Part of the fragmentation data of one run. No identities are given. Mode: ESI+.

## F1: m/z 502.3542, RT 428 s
BEGIN PEAKS
490.8596: 79
491.3587: 88
491.8639: 36
493.3351: 52
493.8359: 64
494.3385: 18
499.3725: 98
499.8732: 76
500.3717: 37
502.3516: 100
END PEAKS

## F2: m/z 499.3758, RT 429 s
BEGIN PEAKS
133.0870: 9
311.1613: 10
439.2196: 11
490.8599: 89
491.3627: 57
491.8655: 13
493.3363: 36
493.8366: 32
497.3585: 39
499.3694: 100
END PEAKS

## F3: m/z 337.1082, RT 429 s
BEGIN PEAKS
110.9766: 8
197.1859: 6
239.1640: 6
293.1807: 9
299.2034: 6
311.1955: 6
329.2005: 14
331.2333: 6
335.1818: 6
337.1050: 100
END PEAKS

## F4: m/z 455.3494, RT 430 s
BEGIN PEAKS
133.0861: 8
348.7231: 7
351.2025: 9
438.3217: 7
446.8318: 100
447.3338: 48
447.8338: 18
449.3100: 44
449.8094: 27
455.3456: 37
END PEAKS

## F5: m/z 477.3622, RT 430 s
BEGIN PEAKS
133.0854: 23
277.1507: 11
362.2190: 11
373.2084: 11
468.8429: 100
469.3460: 60
471.3226: 46
471.8248: 34
472.3314: 14
477.3584: 85
END PEAKS

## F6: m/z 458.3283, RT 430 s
BEGIN PEAKS
351.1981: 19
446.8304: 34
447.3344: 52
447.8318: 16
449.3095: 100
449.8102: 46
450.3147: 16
455.3473: 15
456.3522: 14
458.3250: 49
END PEAKS

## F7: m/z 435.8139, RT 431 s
BEGIN PEAKS
133.0860: 24
177.1134: 13
318.1963: 13
329.6875: 14
417.3380: 17
424.8192: 25
425.3185: 32
427.2959: 100
427.7991: 50
435.8078: 62
END PEAKS

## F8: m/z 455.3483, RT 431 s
BEGIN PEAKS
117.0926: 12
133.0882: 18
310.1657: 14
446.8307: 100
447.3321: 46
447.8279: 13
449.3097: 67
450.3121: 16
453.3404: 12
455.3457: 34
END PEAKS

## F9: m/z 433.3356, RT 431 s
BEGIN PEAKS
196.0190: 18
329.1866: 35
399.3223: 22
415.3246: 19
417.3358: 21
424.8200: 100
425.3190: 85
427.2951: 87
427.7979: 40
433.3352: 28
END PEAKS

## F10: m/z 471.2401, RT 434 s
BEGIN PEAKS
91.0518: 9
153.0905: 6
188.1058: 6
199.1667: 19
253.1874: 6
253.2285: 6
257.0849: 9
367.1909: 7
367.2842: 6
471.2368: 100
END PEAKS

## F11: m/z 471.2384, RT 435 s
BEGIN PEAKS
109.0997: 10
137.1341: 7
143.0758: 6
147.0001: 6
175.1555: 8
191.1762: 11
192.1769: 6
285.2430: 8
313.2758: 9
471.2361: 100
END PEAKS

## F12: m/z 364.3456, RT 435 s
BEGIN PEAKS
107.0423: 27
126.9582: 34
134.9959: 39
151.0963: 100
161.1316: 31
163.0731: 35
183.9759: 35
333.7020: 37
346.1830: 39
347.3171: 42
END PEAKS

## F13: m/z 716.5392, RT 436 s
BEGIN PEAKS
133.0850: 74
177.1171: 21
227.2012: 32
311.2973: 39
312.2932: 26
422.5067: 21
503.3033: 24
699.5250: 100
700.5283: 46
701.5302: 30
END PEAKS

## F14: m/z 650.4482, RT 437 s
BEGIN PEAKS
283.2637: 93
307.2585: 53
311.2915: 63
337.1072: 100
338.1082: 49
441.2679: 44
539.6164: 40
604.0526: 44
647.4268: 50
647.7585: 44
END PEAKS

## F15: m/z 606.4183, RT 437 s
BEGIN PEAKS
133.0891: 13
283.2618: 63
284.2651: 16
285.2719: 18
597.9016: 33
598.4040: 15
603.3125: 17
603.7271: 14
604.4506: 12
606.4151: 100
END PEAKS

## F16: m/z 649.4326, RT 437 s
BEGIN PEAKS
177.1104: 14
283.2659: 24
300.2119: 11
307.2678: 10
311.2897: 20
325.7202: 10
337.1055: 24
643.7303: 15
647.3495: 13
649.4277: 100
END PEAKS

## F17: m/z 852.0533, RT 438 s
BEGIN PEAKS
133.0883: 15
221.1428: 14
311.2957: 100
312.2967: 17
515.2611: 15
808.0137: 13
841.0422: 13
849.5726: 59
850.0663: 41
852.0420: 31
END PEAKS

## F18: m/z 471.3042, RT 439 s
BEGIN PEAKS
133.0854: 9
141.0686: 7
177.1133: 5
195.1222: 40
197.2256: 11
285.2813: 5
329.2989: 5
391.3429: 100
392.3441: 30
393.3506: 6
END PEAKS

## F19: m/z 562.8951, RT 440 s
BEGIN PEAKS
109.1021: 22
263.2356: 48
281.2463: 65
282.2548: 18
283.2625: 89
284.2651: 18
553.8732: 34
561.2838: 18
561.3776: 100
562.8880: 36
END PEAKS

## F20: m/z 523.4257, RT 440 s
BEGIN PEAKS
109.1015: 17
133.0854: 76
177.1119: 58
221.1365: 26
283.2639: 100
284.2683: 27
285.2811: 28
327.2019: 43
329.3031: 33
523.4204: 61
END PEAKS

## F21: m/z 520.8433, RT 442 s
BEGIN PEAKS
177.1098: 10
283.2638: 100
284.2681: 8
509.8533: 21
510.3426: 9
510.8595: 8
518.3544: 23
518.8637: 14
519.3383: 9
520.8404: 50
END PEAKS

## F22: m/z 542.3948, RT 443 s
BEGIN PEAKS
113.0576: 7
283.2629: 100
284.2698: 12
532.3883: 7
533.8767: 21
534.3784: 16
536.3486: 8
540.3920: 9
540.4420: 22
542.3906: 67
END PEAKS

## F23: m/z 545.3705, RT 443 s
BEGIN PEAKS
283.2635: 100
284.2667: 24
333.1862: 14
533.8733: 17
534.3796: 15
536.8495: 16
542.3904: 39
542.8938: 41
543.3897: 36
545.3718: 56
END PEAKS

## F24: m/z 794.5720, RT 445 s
BEGIN PEAKS
116.1116: 3
283.2647: 12
311.2989: 9
365.1347: 3
389.2513: 3
505.3296: 4
781.5234: 3
790.6263: 6
791.6171: 6
794.5705: 100
END PEAKS

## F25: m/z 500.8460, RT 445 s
BEGIN PEAKS
239.2419: 9
283.2628: 100
284.2663: 21
489.8535: 24
490.3499: 24
492.3249: 24
492.8307: 18
498.3626: 37
498.8660: 25
500.8432: 56
END PEAKS

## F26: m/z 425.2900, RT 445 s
BEGIN PEAKS
119.0868: 15
127.1128: 10
133.1016: 16
153.1053: 9
165.0927: 10
179.1407: 10
188.1523: 9
208.8883: 9
233.1970: 11
425.2853: 100
END PEAKS

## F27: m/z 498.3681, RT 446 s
BEGIN PEAKS
133.0871: 7
245.1407: 8
283.2624: 100
284.2664: 29
489.8500: 33
490.3512: 11
492.3312: 24
492.8294: 14
496.4279: 9
498.3634: 52
END PEAKS

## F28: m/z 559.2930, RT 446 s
BEGIN PEAKS
142.9369: 7
178.1176: 2
195.0622: 3
265.1021: 3
309.2765: 12
367.2856: 2
455.3400: 5
479.3377: 3
480.4284: 3
559.2878: 100
END PEAKS

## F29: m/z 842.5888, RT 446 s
BEGIN PEAKS
190.1208: 8
281.0610: 7
283.2636: 100
284.2686: 24
311.2959: 17
642.3541: 7
825.5623: 17
826.5622: 7
841.0541: 9
842.5827: 100
END PEAKS

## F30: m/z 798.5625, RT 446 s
BEGIN PEAKS
283.2636: 100
284.2671: 35
285.2721: 9
559.2875: 9
781.5299: 20
782.5441: 16
794.5681: 51
795.5665: 42
796.5762: 18
798.5594: 78
END PEAKS

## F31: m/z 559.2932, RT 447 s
BEGIN PEAKS
142.9399: 4
177.1117: 2
309.2798: 8
347.2546: 2
439.3383: 3
455.3300: 2
457.3316: 2
479.3911: 3
480.4241: 2
559.2892: 100
END PEAKS

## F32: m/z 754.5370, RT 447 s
BEGIN PEAKS
133.0879: 10
173.1502: 11
283.2631: 100
284.2711: 25
312.2994: 12
365.1353: 25
535.3238: 9
737.5005: 35
738.4940: 13
754.5329: 59
END PEAKS

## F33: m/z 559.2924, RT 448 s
BEGIN PEAKS
133.0853: 3
142.9393: 6
263.2337: 5
285.2816: 4
309.2744: 6
479.3916: 13
480.3933: 5
556.3885: 4
557.3673: 3
559.2882: 100
END PEAKS

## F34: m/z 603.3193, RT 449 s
BEGIN PEAKS
133.0878: 2
142.9374: 3
239.0884: 2
347.2499: 2
483.3685: 7
484.3719: 2
499.3668: 3
523.3635: 3
524.4550: 2
603.3159: 100
END PEAKS

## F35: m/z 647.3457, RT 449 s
BEGIN PEAKS
237.0663: 6
265.1040: 5
287.1475: 6
347.2532: 5
527.3934: 24
528.3989: 7
543.3764: 5
567.3871: 10
644.4279: 5
647.3419: 100
END PEAKS

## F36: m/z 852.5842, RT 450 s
BEGIN PEAKS
133.0866: 13
284.2645: 24
299.2687: 12
808.0001: 18
808.9891: 19
847.2102: 13
848.6353: 17
849.6333: 12
850.0521: 14
852.5722: 100
END PEAKS

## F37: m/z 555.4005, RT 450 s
BEGIN PEAKS
133.0865: 21
135.1184: 15
309.2788: 99
310.2810: 45
479.3934: 57
519.4221: 15
546.8875: 30
547.3804: 28
549.3690: 24
555.3984: 100
END PEAKS

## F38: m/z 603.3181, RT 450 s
BEGIN PEAKS
151.0385: 4
265.1017: 4
283.2619: 5
327.1990: 5
391.2764: 4
483.3694: 6
484.3690: 6
523.4252: 12
524.4319: 11
603.3154: 100
END PEAKS

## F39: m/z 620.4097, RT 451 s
BEGIN PEAKS
195.1428: 4
248.1605: 4
285.2806: 6
523.4193: 48
524.4260: 5
525.4225: 5
540.4462: 100
541.4517: 32
542.4520: 14
545.4005: 26
END PEAKS

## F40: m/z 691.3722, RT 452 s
BEGIN PEAKS
237.0716: 2
239.0874: 5
265.1014: 3
527.3975: 2
571.4167: 19
572.4233: 7
573.4241: 2
589.4315: 2
591.4365: 2
691.3684: 100
END PEAKS

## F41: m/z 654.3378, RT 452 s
BEGIN PEAKS
175.0161: 13
177.1086: 13
337.0248: 40
382.0299: 8
393.0863: 16
581.2368: 11
637.3053: 100
638.3093: 45
639.3082: 25
646.9324: 9
END PEAKS

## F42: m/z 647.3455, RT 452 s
BEGIN PEAKS
133.0859: 4
239.0901: 4
243.1201: 4
287.1501: 3
523.3655: 3
527.3890: 14
528.3975: 5
567.4416: 10
568.4493: 4
647.3421: 100
END PEAKS

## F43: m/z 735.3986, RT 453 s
BEGIN PEAKS
173.1551: 4
287.1438: 4
309.1268: 3
615.4449: 36
616.4493: 14
633.4575: 8
634.4594: 11
635.4570: 5
733.5127: 5
735.3937: 100
END PEAKS

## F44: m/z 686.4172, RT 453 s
BEGIN PEAKS
251.0787: 3
311.2946: 4
327.1384: 3
571.4135: 19
589.4277: 100
590.4318: 44
591.4316: 9
605.4009: 6
611.4662: 3
END PEAKS

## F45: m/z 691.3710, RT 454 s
BEGIN PEAKS
239.0897: 5
265.0980: 2
571.4187: 13
572.4230: 4
573.4190: 4
587.4171: 3
589.4274: 3
590.4317: 2
611.4751: 5
691.3677: 100
END PEAKS

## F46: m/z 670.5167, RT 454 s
BEGIN PEAKS
133.0849: 5
283.2116: 5
283.2639: 100
284.2662: 26
589.4280: 79
590.4328: 23
591.4330: 7
653.4841: 17
654.4808: 10
670.5095: 60
END PEAKS

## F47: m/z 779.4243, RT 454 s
BEGIN PEAKS
309.2797: 13
325.7633: 5
659.4704: 28
660.4764: 14
661.4812: 5
677.4801: 5
678.4823: 20
679.4889: 7
764.5345: 6
779.4202: 100
END PEAKS

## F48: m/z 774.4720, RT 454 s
BEGIN PEAKS
659.4734: 8
673.5358: 6
674.5278: 5
677.4825: 100
678.4832: 50
679.4869: 18
757.4386: 3
END PEAKS

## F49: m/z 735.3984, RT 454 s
BEGIN PEAKS
239.0891: 3
615.4429: 18
616.4463: 6
617.4526: 3
633.4508: 3
634.4596: 6
635.4653: 4
655.4985: 4
732.5734: 3
735.3934: 100
END PEAKS

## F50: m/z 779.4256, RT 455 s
BEGIN PEAKS
309.2785: 9
310.2774: 5
659.4703: 33
660.4719: 12
677.4766: 8
678.4830: 11
679.4914: 8
699.5275: 5
763.5229: 5
779.4186: 100
END PEAKS

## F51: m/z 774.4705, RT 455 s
BEGIN PEAKS
659.4729: 13
672.5229: 4
673.5381: 3
674.5322: 4
677.4811: 100
678.4838: 32
679.4848: 12
END PEAKS

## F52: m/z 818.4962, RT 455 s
BEGIN PEAKS
423.2141: 4
703.4977: 5
716.5497: 4
717.5578: 7
718.5552: 5
719.5511: 5
721.5058: 100
722.5110: 39
723.5076: 12
END PEAKS

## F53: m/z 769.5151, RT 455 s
BEGIN PEAKS
199.1232: 8
350.2117: 7
395.8980: 7
413.7700: 7
672.5252: 86
673.5222: 31
674.5290: 16
677.4800: 100
678.5000: 7
766.5799: 7
END PEAKS

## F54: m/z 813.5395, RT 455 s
BEGIN PEAKS
133.0884: 6
617.3965: 5
716.5499: 71
717.5526: 32
718.4171: 5
718.5503: 7
719.5495: 7
721.2548: 5
721.5079: 100
722.5111: 6
END PEAKS

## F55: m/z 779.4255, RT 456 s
BEGIN PEAKS
285.2898: 4
309.2759: 6
311.2942: 5
659.4708: 34
660.4699: 6
678.4847: 13
679.4918: 6
763.5230: 4
770.5240: 4
779.4197: 100
END PEAKS

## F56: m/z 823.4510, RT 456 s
BEGIN PEAKS
95.0475: 9
239.0889: 9
309.2785: 14
477.3419: 5
703.4930: 22
704.4980: 13
721.5085: 7
722.5062: 23
723.5099: 9
823.4480: 100
END PEAKS

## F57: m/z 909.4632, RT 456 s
BEGIN PEAKS
135.0813: 23
136.0838: 13
173.0952: 14
191.1106: 17
791.5471: 18
809.5612: 100
810.5676: 71
811.5683: 29
812.5675: 16
909.4575: 20
END PEAKS

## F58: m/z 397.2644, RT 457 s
BEGIN PEAKS
107.0706: 100
275.2682: 14
313.1645: 17
317.3013: 24
331.1744: 27
333.1815: 17
349.1890: 20
351.1882: 16
367.2053: 21
395.2780: 40
END PEAKS

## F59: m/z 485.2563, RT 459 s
BEGIN PEAKS
142.9386: 8
213.1105: 5
337.2777: 5
441.2255: 11
441.2759: 4
464.3565: 5
469.3476: 7
482.3653: 5
483.3439: 6
485.2518: 100
END PEAKS

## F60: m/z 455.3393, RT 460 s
BEGIN PEAKS
151.1005: 11
152.9847: 7
178.1697: 5
182.9983: 6
231.2186: 8
251.2014: 6
251.2361: 5
283.2584: 8
421.2448: 6
455.3355: 100
END PEAKS

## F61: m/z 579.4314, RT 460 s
BEGIN PEAKS
122.0645: 5
124.0818: 5
133.0866: 13
353.2170: 5
383.2394: 9
570.9103: 25
571.4116: 10
571.9150: 12
577.3850: 6
579.4264: 100
END PEAKS

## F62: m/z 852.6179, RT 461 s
BEGIN PEAKS
269.1769: 2
446.3577: 2
509.3415: 3
717.5011: 2
807.9866: 3
848.6546: 9
849.6602: 3
850.5193: 2
851.0579: 4
852.6118: 100
END PEAKS

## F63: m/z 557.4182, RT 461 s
BEGIN PEAKS
133.0882: 15
223.0622: 14
299.0634: 9
371.1022: 14
372.1037: 10
373.1027: 9
548.8998: 20
549.3956: 22
549.8993: 11
557.4129: 100
END PEAKS

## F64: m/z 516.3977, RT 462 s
BEGIN PEAKS
98.9755: 15
113.9643: 15
221.1399: 18
321.1671: 17
435.2045: 16
453.2234: 20
454.3011: 15
513.3511: 35
514.3573: 19
516.3959: 100
END PEAKS

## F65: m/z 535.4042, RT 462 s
BEGIN PEAKS
133.0861: 12
417.2419: 10
495.3260: 9
526.8858: 55
527.3884: 36
527.8973: 9
528.3859: 8
529.3645: 17
529.8712: 12
535.4001: 100
END PEAKS

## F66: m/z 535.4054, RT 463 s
BEGIN PEAKS
133.0849: 7
177.1119: 5
406.2517: 7
526.8867: 54
527.3867: 27
527.8888: 7
528.3951: 5
529.3629: 14
529.8689: 7
535.4007: 100
END PEAKS

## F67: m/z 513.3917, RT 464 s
BEGIN PEAKS
124.0802: 12
392.7452: 11
397.2664: 12
504.8759: 45
505.3764: 53
505.8776: 27
507.3506: 26
507.8539: 16
511.3451: 12
513.3866: 100
END PEAKS

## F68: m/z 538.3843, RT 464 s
BEGIN PEAKS
526.8840: 74
527.3871: 48
527.8922: 34
529.3596: 51
529.8700: 18
535.3687: 28
535.4034: 88
535.9033: 100
536.3994: 48
538.3781: 86
END PEAKS

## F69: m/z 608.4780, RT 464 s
BEGIN PEAKS
96.0931: 9
309.2791: 100
310.2823: 29
327.2214: 22
345.2255: 10
591.4476: 37
592.4465: 21
593.4687: 17
605.4131: 11
608.4724: 73
END PEAKS

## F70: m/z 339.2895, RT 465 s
BEGIN PEAKS
130.9997: 3
140.9978: 3
155.0425: 4
163.0781: 3
194.8762: 3
213.0417: 3
237.0380: 3
322.2133: 3
337.1048: 24
339.2880: 100
END PEAKS

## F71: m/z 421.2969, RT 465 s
BEGIN PEAKS
177.1213: 3
195.1239: 17
251.0455: 3
341.1902: 4
343.1857: 4
381.2068: 5
405.3592: 12
406.3597: 6
419.1338: 5
421.2925: 100
END PEAKS

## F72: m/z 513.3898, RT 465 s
BEGIN PEAKS
133.0863: 18
243.1250: 13
384.2341: 13
392.7490: 17
393.2472: 19
504.8744: 67
505.3775: 14
505.8725: 28
511.3422: 30
513.3890: 100
END PEAKS

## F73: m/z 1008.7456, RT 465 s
BEGIN PEAKS
134.0896: 7
183.1032: 6
193.0515: 7
319.1799: 6
391.1772: 6
424.2289: 6
523.3599: 7
661.4400: 9
1005.7489: 10
1008.7418: 100
END PEAKS

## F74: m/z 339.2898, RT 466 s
BEGIN PEAKS
98.9745: 6
105.0348: 6
112.9921: 6
134.9566: 6
186.0174: 10
203.0249: 6
206.0189: 6
322.3560: 6
337.1045: 57
339.2874: 100
END PEAKS

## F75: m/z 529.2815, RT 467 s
BEGIN PEAKS
142.9359: 2
213.1168: 3
246.1257: 2
318.2606: 2
405.2926: 4
425.3229: 3
496.3593: 3
526.3766: 5
526.4194: 3
529.2776: 100
END PEAKS

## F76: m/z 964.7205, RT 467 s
BEGIN PEAKS
133.0900: 8
137.1318: 9
219.2105: 7
529.2723: 10
757.9651: 9
789.5192: 8
947.6783: 9
961.6147: 9
962.6185: 10
964.7128: 100
END PEAKS

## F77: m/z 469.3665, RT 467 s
BEGIN PEAKS
133.0860: 14
177.1140: 12
340.2062: 13
348.7238: 14
460.8464: 100
461.3506: 47
463.3262: 49
463.8279: 31
466.3177: 15
469.3619: 48
END PEAKS

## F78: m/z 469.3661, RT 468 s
BEGIN PEAKS
133.0858: 21
340.2112: 19
348.7202: 16
460.8479: 100
461.3509: 79
461.8535: 29
463.3272: 93
463.8281: 32
464.3213: 17
469.3601: 60
END PEAKS

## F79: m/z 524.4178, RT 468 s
BEGIN PEAKS
133.0886: 27
283.1776: 24
315.2795: 33
479.3929: 73
480.3963: 24
490.3725: 25
507.4159: 36
521.3541: 34
522.3467: 39
524.4143: 100
END PEAKS

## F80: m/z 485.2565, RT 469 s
BEGIN PEAKS
117.0711: 3
142.9380: 5
166.0955: 2
171.1005: 2
172.1122: 2
225.1492: 2
233.2303: 2
482.3681: 4
483.3738: 14
485.2523: 100
END PEAKS

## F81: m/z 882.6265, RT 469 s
BEGIN PEAKS
173.1521: 16
339.2227: 13
485.2510: 49
486.2547: 9
529.2778: 8
877.6773: 8
878.6673: 28
879.6624: 18
880.5651: 7
882.6225: 100
END PEAKS

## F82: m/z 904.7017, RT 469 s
BEGIN PEAKS
117.0934: 8
117.1142: 4
173.1533: 11
196.0965: 4
231.1990: 7
383.3125: 8
463.2643: 7
485.2518: 11
887.6598: 7
904.6962: 100
END PEAKS

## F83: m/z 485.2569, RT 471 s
BEGIN PEAKS
142.9332: 3
188.1550: 3
189.1143: 4
232.1295: 3
365.3094: 3
383.3096: 3
443.3125: 3
465.3686: 4
483.3670: 36
485.2506: 100
END PEAKS

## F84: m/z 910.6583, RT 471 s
BEGIN PEAKS
115.0791: 2
231.1934: 2
383.3146: 4
423.2713: 2
458.3087: 2
485.2535: 9
905.6956: 2
906.7010: 13
907.7041: 8
910.6509: 100
END PEAKS

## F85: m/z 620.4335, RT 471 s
BEGIN PEAKS
122.0667: 9
133.0846: 9
311.2935: 100
312.2949: 13
611.9177: 20
612.4127: 13
617.4698: 11
617.5945: 6
618.3317: 13
620.4270: 74
END PEAKS

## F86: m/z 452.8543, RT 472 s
BEGIN PEAKS
115.1121: 41
117.0903: 34
173.1542: 100
175.1355: 30
214.1560: 48
231.1955: 46
241.1999: 36
272.1983: 29
289.2358: 30
452.8506: 39
END PEAKS

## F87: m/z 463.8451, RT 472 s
BEGIN PEAKS
115.1129: 13
173.1528: 29
214.1552: 20
269.7110: 10
383.3122: 100
384.3148: 10
385.3207: 10
455.3260: 38
455.8314: 18
463.8444: 18
END PEAKS

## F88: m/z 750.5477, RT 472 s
BEGIN PEAKS
173.1544: 10
251.1857: 4
269.7162: 6
485.2452: 3
729.5628: 3
743.5565: 3
746.5902: 12
747.5851: 9
748.5941: 3
750.5420: 100
END PEAKS

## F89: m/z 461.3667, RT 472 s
BEGIN PEAKS
115.1120: 14
173.1531: 29
231.1976: 13
361.3319: 25
362.3329: 28
383.3125: 100
452.8497: 30
453.3490: 12
455.3281: 41
461.3646: 14
END PEAKS

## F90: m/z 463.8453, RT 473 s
BEGIN PEAKS
173.1535: 81
214.1544: 61
231.1973: 34
243.1785: 36
383.3129: 70
452.8521: 30
453.3561: 30
455.3283: 100
455.8292: 60
463.8406: 79
END PEAKS

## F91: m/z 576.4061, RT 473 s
BEGIN PEAKS
133.0865: 10
261.1377: 7
311.2948: 100
312.2985: 32
567.8924: 19
568.3886: 20
570.8807: 6
573.3016: 8
573.4021: 6
576.4033: 76
END PEAKS

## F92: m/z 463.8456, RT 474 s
BEGIN PEAKS
115.1118: 50
173.1535: 62
214.1565: 37
231.1958: 33
243.1771: 52
383.3129: 51
453.3524: 61
455.3289: 94
455.8312: 68
463.8420: 100
END PEAKS

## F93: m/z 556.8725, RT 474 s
BEGIN PEAKS
155.0698: 9
311.2940: 100
312.2980: 24
313.3048: 7
545.8768: 23
546.3813: 13
548.3560: 11
554.3895: 28
554.8932: 23
556.8655: 46
END PEAKS

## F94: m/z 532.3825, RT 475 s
BEGIN PEAKS
133.0839: 14
311.2938: 100
312.2963: 43
523.8620: 52
524.3670: 42
526.3416: 41
526.8500: 23
529.2774: 50
530.2826: 33
532.3779: 79
END PEAKS

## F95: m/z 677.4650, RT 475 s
BEGIN PEAKS
131.0679: 7
139.9986: 6
162.9867: 6
270.7121: 7
288.0366: 9
337.1024: 11
365.1347: 13
516.3274: 7
552.4511: 7
677.4584: 100
END PEAKS

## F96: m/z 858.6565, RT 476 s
BEGIN PEAKS
105.0328: 4
117.0905: 9
177.1109: 7
221.1336: 5
353.2188: 6
529.2837: 6
701.9611: 5
841.6278: 16
842.6210: 6
858.6501: 100
END PEAKS

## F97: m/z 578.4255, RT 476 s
BEGIN PEAKS
102.0690: 10
123.1167: 12
311.2948: 100
312.2973: 36
516.3635: 9
537.3576: 10
569.9080: 22
570.4098: 13
570.8992: 17
578.4175: 86
END PEAKS

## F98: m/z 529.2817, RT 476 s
BEGIN PEAKS
133.0843: 4
241.1428: 4
267.2677: 2
305.2101: 2
311.2943: 9
329.2460: 3
450.4183: 3
468.3530: 2
523.8586: 3
529.2780: 100
END PEAKS

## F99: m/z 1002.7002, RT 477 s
BEGIN PEAKS
311.2944: 100
312.2975: 32
422.3837: 5
427.3392: 7
507.2945: 6
529.2781: 26
530.2861: 7
985.6638: 7
1000.6730: 6
1002.6938: 87
END PEAKS

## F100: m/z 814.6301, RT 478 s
BEGIN PEAKS
95.0882: 8
151.0385: 7
201.1202: 10
295.6957: 7
367.2309: 7
420.2743: 7
467.3220: 9
502.3420: 10
797.6110: 9
814.6246: 100
END PEAKS

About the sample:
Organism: Homo sapiens
Instrument: maXis
Sample: material: skin swab
Dataset: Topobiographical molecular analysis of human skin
